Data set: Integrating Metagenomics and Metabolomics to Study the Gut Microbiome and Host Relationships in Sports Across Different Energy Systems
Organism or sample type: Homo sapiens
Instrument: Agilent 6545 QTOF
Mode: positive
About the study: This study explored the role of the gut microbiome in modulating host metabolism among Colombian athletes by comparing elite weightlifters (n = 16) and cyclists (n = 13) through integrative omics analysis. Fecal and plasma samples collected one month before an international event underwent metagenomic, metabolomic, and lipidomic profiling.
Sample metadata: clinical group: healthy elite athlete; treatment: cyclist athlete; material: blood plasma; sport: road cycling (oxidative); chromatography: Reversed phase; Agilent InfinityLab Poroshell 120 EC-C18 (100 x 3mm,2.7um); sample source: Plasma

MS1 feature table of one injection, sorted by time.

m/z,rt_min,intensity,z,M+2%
193.139,3.26,1.5e3,-,-
102.091,3.28,3.2e3,-,-
72.946,3.29,2.5e3,-,-
302.197,3.29,1.6e3,-,-
293.192,3.29,1.3e3,2,-
316.212,3.31,1.3e3,-,-
303.074,3.33,5.6e3,-,-
84.045,3.33,2.4e3,-,-
307.086,3.33,1.7e3,-,-
265.119,3.34,4.9e3,-,-
136.076,3.34,4.9e3,-,-
147.076,3.34,3.1e3,-,-
129.066,3.34,2.3e3,-,-
924.015,3.38,4.0e3,1,-
70.942,3.38,2.5e3,-,-
327.202,3.38,1.5e3,-,-
165.055,3.38,1.5e3,-,-
97.952,3.41,1.7e3,-,-
132.101,3.43,1.2e3,-,-
174.185,3.48,1.9e3,-,-
79.007,3.49,1.2e3,-,-
118.943,3.51,1.3e3,-,-
114.128,3.54,3.0e3,-,-
599.392,3.61,1.4e3,-,-
340.260,3.62,1.7e3,-,-
148.040,3.64,1.2e3,-,-
371.228,3.67,1.8e3,-,-
114.949,3.67,1.5e3,-,-
88.952,3.77,1.3e3,-,-
161.064,3.79,1.9e3,-,-
121.072,3.79,1.5e3,-,-
194.973,3.81,2.8e3,-,-
346.010,3.81,2.8e3,-,-
99.958,3.81,1.4e3,-,-
164.015,3.81,1.3e3,-,-
123.117,3.81,1.3e3,-,-
599.390,3.82,4.1e3,1,-
118.098,3.86,1.3e3,-,-
432.281,3.90,3.7e3,1,-
415.255,3.90,2.3e3,1,-
173.107,3.90,1.9e3,-,-
156.974,3.94,1.6e3,-,-
206.917,3.99,1.3e3,-,-
117.935,4.00,1.8e3,-,-
211.144,4.02,3.6e3,-,-
476.306,4.12,5.1e3,1,-
459.279,4.12,1.9e3,-,-
222.112,4.12,1.7e3,-,-
99.957,4.17,1.2e3,-,-
699.406,4.20,4.8e3,1,22
350.208,4.20,1.4e3,-,-
453.344,4.22,7.0e3,1,-
90.903,4.22,1.2e3,-,-
149.059,4.23,1.3e3,-,-
222.031,4.25,3.0e3,-,-
267.980,4.27,2.0e3,-,-
281.106,4.27,1.7e3,-,-
265.980,4.28,2.0e3,-,-
520.333,4.32,6.3e3,1,-
503.304,4.32,1.5e3,-,-
117.935,4.35,1.3e3,-,-
97.953,4.43,1.6e3,-,-
260.186,4.47,7.9e3,-,-
120.081,4.48,1.2e3,-,-
564.360,4.50,5.2e3,1,-
109.101,4.52,5.4e3,-,-
460.276,4.56,2.5e3,-,-
130.065,4.61,8.3e3,-,-
272.187,4.61,1.7e3,-,-
118.066,4.63,1.6e3,-,-
608.386,4.66,3.2e3,-,-
566.428,4.68,7.1e3,1,-
179.071,4.71,1.9e3,-,-
193.085,4.71,1.7e3,-,-
304.213,4.73,8.0e3,1,-
84.937,4.75,1.4e3,-,-
504.303,4.76,2.0e3,-,-
99.958,4.78,1.4e3,-,-
149.045,4.80,2.8e3,-,-
132.080,4.80,1.2e3,-,-
151.024,4.81,2.7e3,-,-
652.412,4.81,1.8e3,1,-
304.154,4.81,1.4e3,-,-
302.198,4.83,1.3e3,-,-
117.935,4.86,1.6e3,-,-
548.329,4.94,2.9e3,-,-
679.512,5.01,4.1e3,1,-
114.091,5.01,2.0e3,-,-
112.100,5.01,1.2e3,-,-
165.054,5.04,1.6e3,-,-
87.924,5.04,1.3e3,-,-
592.354,5.11,5.2e3,-,-
444.243,5.13,2.5e3,-,-
121.072,5.21,1.6e3,-,-
67.998,5.22,1.5e3,-,-
792.597,5.24,1.6e3,-,-
636.381,5.26,4.1e3,-,-
93.984,5.26,1.6e3,-,-
77.039,5.27,1.3e3,-,-
98.995,5.31,2.6e3,-,-
